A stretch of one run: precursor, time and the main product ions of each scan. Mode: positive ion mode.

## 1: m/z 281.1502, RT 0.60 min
{"mz": [101.0621,116.0755,119.0464,125.0335,125.0945,127.0380,133.0599,136.0751,136.9303,137.0823,139.0004,149.1340,165.0531,180.9879,182.0811,196.9847,200.0768,204.9821,205.9710,207.0768,207.1143,233.1660,238.9191,243.1360,262.1560,263.8521,267.1540,281.1468],
 "intensity": [10,13,11,8,6,9,16,46,7,11,6,7,16,9,14,8,10,7,8,7,7,7,10,7,8,7,9,100]}

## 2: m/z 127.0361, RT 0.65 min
{"mz": [84.9596,97.9907,98.9852,99.0427,110.0310,122.9706,127.0395],
 "intensity": [25,4,5,2,5,3,100]}

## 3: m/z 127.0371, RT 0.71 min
{"mz": [84.9596,99.0188,102.9706,118.9415,121.1442,127.0385],
 "intensity": [22,5,4,3,4,100]}

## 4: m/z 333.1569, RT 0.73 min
{"mz": [84.0822,89.0564,97.0261,105.0258,123.0545,130.0651,133.0839,136.0599,149.0605,150.0696,151.0940,159.0949,167.0726,187.0797,210.0271,233.1253,235.0226,243.1310,247.2758,252.0828,279.1566,279.8941,281.1531,296.1569,298.9481,304.9446,316.1299,331.2088],
 "intensity": [3,4,4,5,4,5,4,10,100,18,6,12,4,4,3,4,4,5,4,5,4,3,4,4,4,3,6,6]}

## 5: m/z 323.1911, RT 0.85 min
{"mz": [110.0729,116.0741,126.0551,134.0816,156.0770,157.0745,169.1340,170.1391,178.0489,186.9782,195.0341,197.0867,197.1273,198.1235,200.9953,208.9900,215.1148,220.1496,239.0056,256.9830,258.9974,266.1862,274.1577,293.0319,294.1780,298.0627,307.1586,323.1926],
 "intensity": [13,16,31,11,100,23,78,11,12,12,12,14,42,28,12,11,14,11,11,12,13,12,73,11,19,15,16,28]}

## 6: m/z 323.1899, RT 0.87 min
{"mz": [82.0704,98.0477,126.0577,155.0205,156.0777,157.0737,162.9857,169.1339,178.0850,189.0777,193.9668,194.9970,197.1258,198.0196,208.9899,211.0267,211.1371,213.1241,216.1417,217.0461,255.1431,257.0380,258.0409,274.1585,298.0497,313.1645,321.1457,321.1754],
 "intensity": [12,14,64,12,77,15,12,100,15,11,12,14,34,18,18,13,12,12,15,14,29,12,12,70,19,12,21,16]}

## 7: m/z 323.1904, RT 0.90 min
{"mz": [98.0597,110.0710,156.0459,156.0766,158.0972,169.1331,177.1063,179.9899,180.0374,181.9644,182.0058,192.9927,195.1082,197.0899,197.1261,198.1311,206.9812,208.9874,213.1266,215.1335,225.1277,229.0446,255.1438,274.1577,294.1790,312.1913,321.1290,323.1866],
 "intensity": [14,12,15,58,16,56,15,15,15,16,12,16,17,19,29,33,12,23,18,17,30,19,13,100,31,13,13,43]}

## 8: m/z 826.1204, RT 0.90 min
{"mz": [147.0650,159.0824,188.0666,203.0504,205.0980,207.1022,269.9382,278.0361,331.9538,349.9711,351.9781,367.0229,382.0299,440.2238,463.5069,470.5378,501.5217,514.6078,523.0237,549.4801,614.4622,622.0264,623.0273,624.0147,643.9985,644.9897,697.1036,705.0951],
 "intensity": [5,4,16,14,22,4,4,4,5,4,6,5,4,4,4,4,4,6,5,4,4,100,14,5,13,4,4,4]}

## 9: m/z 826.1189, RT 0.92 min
{"mz": [118.0622,188.0726,203.0485,204.1264,205.0770,205.0992,206.1010,247.9198,290.8608,290.9102,311.9478,312.9321,332.9626,348.8527,388.0812,413.9862,436.2996,455.9878,476.0072,552.9694,590.0258,622.0319,623.0313,644.0067,648.7953,664.1046,713.5027,786.1105],
 "intensity": [3,23,6,3,5,15,3,4,3,3,3,4,3,5,4,4,3,3,3,3,4,100,15,14,3,3,4,3]}

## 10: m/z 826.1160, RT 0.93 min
{"mz": [180.9672,183.9587,188.0681,203.0546,205.0968,206.1019,227.9608,245.9339,327.0622,331.9551,347.0933,361.9470,364.9964,400.0673,432.5154,433.9684,475.9927,477.9926,496.9565,535.5223,540.0068,594.9825,621.9647,622.0316,622.2214,623.0353,644.0099,697.4824],
 "intensity": [3,4,15,17,32,4,4,3,5,5,3,3,4,3,4,3,4,5,3,4,4,3,5,100,4,9,15,3]}

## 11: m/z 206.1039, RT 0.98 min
{"mz": [94.0643,115.0524,117.0541,118.0670,118.8958,130.0637,132.0782,142.0657,143.0712,144.0452,144.0789,144.9958,145.0771,146.0598,147.0627,159.0823,159.0919,160.0959,170.0599,179.0681,188.0708,189.0758,195.0560],
 "intensity": [1,2,4,10,1,3,3,1,3,1,12,1,2,52,5,3,3,2,3,1,100,8,1]}

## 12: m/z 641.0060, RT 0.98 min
{"mz": [245.0699,248.9782,267.9451,282.0258,290.9897,303.0308,304.0948,307.1001,326.2014,346.9664,359.4136,404.0043,427.9596,443.6615,497.9932,498.2657,510.9569,517.9868,518.0207,537.5308,545.9942,586.1530,598.2750,602.0239,614.8355,622.0311,636.6789,640.9985],
 "intensity": [34,37,33,30,30,49,34,40,37,32,41,41,30,38,44,42,32,34,44,37,33,32,32,59,38,100,36,93]}

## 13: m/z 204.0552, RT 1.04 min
{"mz": [86.1049,114.9735,115.0526,118.0634,130.0611,132.0784,143.0679,144.0816,145.0853,146.0616,147.0646,149.9849,158.9902,159.0890,159.9937,160.0778,162.0081,169.0835,170.0603,171.0659,177.0313,180.1103,183.0029,188.0437,188.0710,189.0703,191.0109],
 "intensity": [8,5,4,14,5,6,5,23,3,40,4,6,4,7,3,4,6,3,20,4,4,4,5,6,100,6,6]}

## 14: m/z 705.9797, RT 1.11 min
{"mz": [88.0738,168.0021,186.9630,204.0274,211.1066,228.9897,287.0609,314.0921,337.2044,347.9635,361.1648,393.1864,402.0741,429.9513,443.3639,496.9902,518.0193,527.0164,531.1077,537.8811,540.0180,541.9063,602.0212,643.9421,644.0156,645.0039,646.0087,705.9799],
 "intensity": [11,10,8,8,8,9,8,8,8,10,10,8,12,8,9,8,9,9,9,9,12,10,17,12,100,29,18,29]}

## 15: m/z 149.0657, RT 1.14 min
{"mz": [95.0479,105.0307,106.0338,115.9960,122.0194,123.9690,124.0331,130.0777,130.9720,132.0966,142.9894],
 "intensity": [20,100,16,29,36,23,16,18,31,20,36]}

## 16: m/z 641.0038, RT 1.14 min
{"mz": [204.9588,240.8707,290.0236,291.9413,308.9388,310.9666,314.8560,319.0337,329.1164,349.9572,353.9896,403.9526,405.8742,416.9948,482.5558,490.8865,520.3688,523.4692,537.5700,538.0122,540.0009,551.2832,583.3348,589.8564,597.8903,601.9984,615.0696,641.0001],
 "intensity": [22,32,28,30,23,25,24,22,25,20,20,45,22,32,23,24,23,26,31,27,31,30,25,28,20,46,20,100]}

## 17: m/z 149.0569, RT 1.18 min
{"mz": [88.0763,105.0338,122.0155,131.9971,135.0429,149.0595],
 "intensity": [7,24,4,4,4,100]}

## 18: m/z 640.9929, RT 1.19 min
{"mz": [167.1214,182.9288,206.9670,246.9211,269.9854,274.9380,294.1900,330.1674,337.0992,340.8321,357.0048,360.3472,371.9793,380.0640,393.9730,427.0281,439.4706,463.9437,498.2711,509.0701,510.7843,520.9883,523.9930,526.4603,540.0079,601.8961,604.0334,622.0674],
 "intensity": [43,41,53,37,45,61,35,39,35,39,47,59,47,35,55,100,37,61,35,57,39,45,39,61,69,37,47,51]}

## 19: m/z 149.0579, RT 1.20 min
{"mz": [102.0457,105.0311,110.0012,116.9675,120.9799,121.0232,121.0504,130.0075,130.0847,131.0945,132.0072,139.0368,147.0276,149.0607],
 "intensity": [5,20,6,4,4,7,5,4,4,3,13,7,3,100]}

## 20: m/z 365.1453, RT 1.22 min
{"mz": [101.1053,132.1011,167.0395,172.0986,178.0485,203.0584,220.9939,233.0930,234.9903,250.8351,258.9606,263.1297,278.9045,282.0728,285.0056,287.1430,302.9092,309.1667,314.9179,321.9365,323.0050,327.2004,339.2149,345.1714,359.2480,363.2202],
 "intensity": [42,65,67,50,62,42,85,65,60,55,42,50,55,80,52,55,40,45,60,45,75,57,47,100,57,40]}

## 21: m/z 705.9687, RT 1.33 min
{"mz": [167.0841,215.0060,250.9768,265.0518,268.9593,282.0291,313.0184,319.0338,322.9611,332.9288,335.1211,357.6797,372.9768,380.9306,407.0527,449.0828,520.9928,524.5376,529.0368,603.3919,613.0330,622.0341,632.9341,643.8792,643.9521,644.0132,645.0259,705.9679],
 "intensity": [6,7,7,7,9,6,7,6,9,7,6,7,6,6,6,6,7,6,7,6,6,6,6,7,7,100,11,21]}

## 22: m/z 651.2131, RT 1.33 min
{"mz": [162.9617,203.1399,232.9340,249.0619,253.0375,280.0659,326.9870,337.0670,337.1042,345.2032,365.1359,384.7775,386.4225,399.2375,448.9380,449.9565,453.8860,454.8125,459.5237,477.9732,486.3318,500.4875,529.7808,532.6693,546.9711,586.6169,606.2655,609.3373],
 "intensity": [6,7,6,9,11,6,6,7,100,5,6,7,7,7,7,9,5,6,6,13,11,7,5,6,7,8,12,6]}

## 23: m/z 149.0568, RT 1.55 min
{"mz": [84.9516,105.0328,130.0856,131.9539,132.0042,135.0657,142.9984,144.9822,149.0605],
 "intensity": [9,9,8,8,5,9,5,5,100]}

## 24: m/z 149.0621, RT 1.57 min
{"mz": [79.0006,88.9551,105.0332,106.0342,117.0300,122.0207,130.0063,130.0514,130.0831,134.0970,146.0318],
 "intensity": [21,26,100,24,32,26,37,20,24,32,26]}

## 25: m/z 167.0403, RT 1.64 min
{"mz": [84.9595,102.9649,105.0304,120.9809,124.0661,124.0859,125.9869,126.9464,131.0866,138.9818,143.9961,149.0284,162.0068],
 "intensity": [100,7,4,10,7,18,18,8,5,6,18,6,34]}

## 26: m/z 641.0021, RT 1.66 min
{"mz": [169.0750,184.9852,217.0018,242.9543,244.9213,259.0222,270.9762,310.9377,312.7620,349.0431,362.6967,417.4088,423.0369,425.0486,429.2084,446.8391,477.0244,482.1291,501.2826,542.0038,557.1624,578.9982,589.5307,599.9479,602.0192,608.8256,639.3097,641.0045],
 "intensity": [19,28,20,19,28,27,37,21,18,22,25,28,26,31,21,21,20,21,21,30,21,19,22,27,100,18,32,78]}

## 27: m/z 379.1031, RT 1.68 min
{"mz": [105.0305,139.9875,164.0380,167.0244,181.0152,185.0481,186.1143,187.1081,195.1186,197.0269,205.0316,222.9042,233.1100,254.9353,270.8873,295.2039,315.1632,330.9185,331.6813,337.1815,347.9545,349.9669,354.9800,356.9404,358.9119,369.7647,377.2682,379.1015],
 "intensity": [6,7,6,7,7,7,8,6,6,8,7,6,9,6,7,10,9,6,9,6,8,9,8,7,8,6,12,100]}

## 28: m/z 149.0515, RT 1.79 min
{"mz": [88.0247,105.0306,121.0656,140.0262],
 "intensity": [42,100,20,15]}

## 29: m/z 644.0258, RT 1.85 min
{"mz": [83.0211,91.1051,115.0318,156.0805,169.1339,183.1477,197.1241,271.0838,327.9796,329.1386,332.9453,350.9449,351.9638,361.8545,413.0154,424.4336,444.8461,475.5470,494.0402,509.1017,522.7532,531.2319,548.0462,557.1759,602.0096,608.1399,641.0042,641.9960],
 "intensity": [40,55,44,62,42,45,42,40,53,44,53,35,44,58,55,45,58,51,40,69,49,95,45,47,44,38,100,40]}

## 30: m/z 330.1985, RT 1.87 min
{"mz": [86.0959,87.1021,98.0592,110.0719,126.0536,149.0605,156.0768,157.0804,183.1491,184.1568,185.1672,195.1107,211.1439,215.1385,223.0654,225.1326,239.2432,255.1472,267.9958,270.0586,274.1583,275.0795,285.0436,285.2663,294.1856,295.1796,312.1947,330.1984],
 "intensity": [49,6,17,27,30,48,100,11,53,5,5,12,36,9,4,14,4,7,5,5,77,5,4,4,12,7,10,45]}

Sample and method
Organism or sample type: Homo sapiens
Acquired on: impact
Time: day 12
Material: feces
Clinical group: healthy
Method: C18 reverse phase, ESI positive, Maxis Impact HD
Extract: ethanol-water (9:1)
Title: Malawi Legume Study
MassIVE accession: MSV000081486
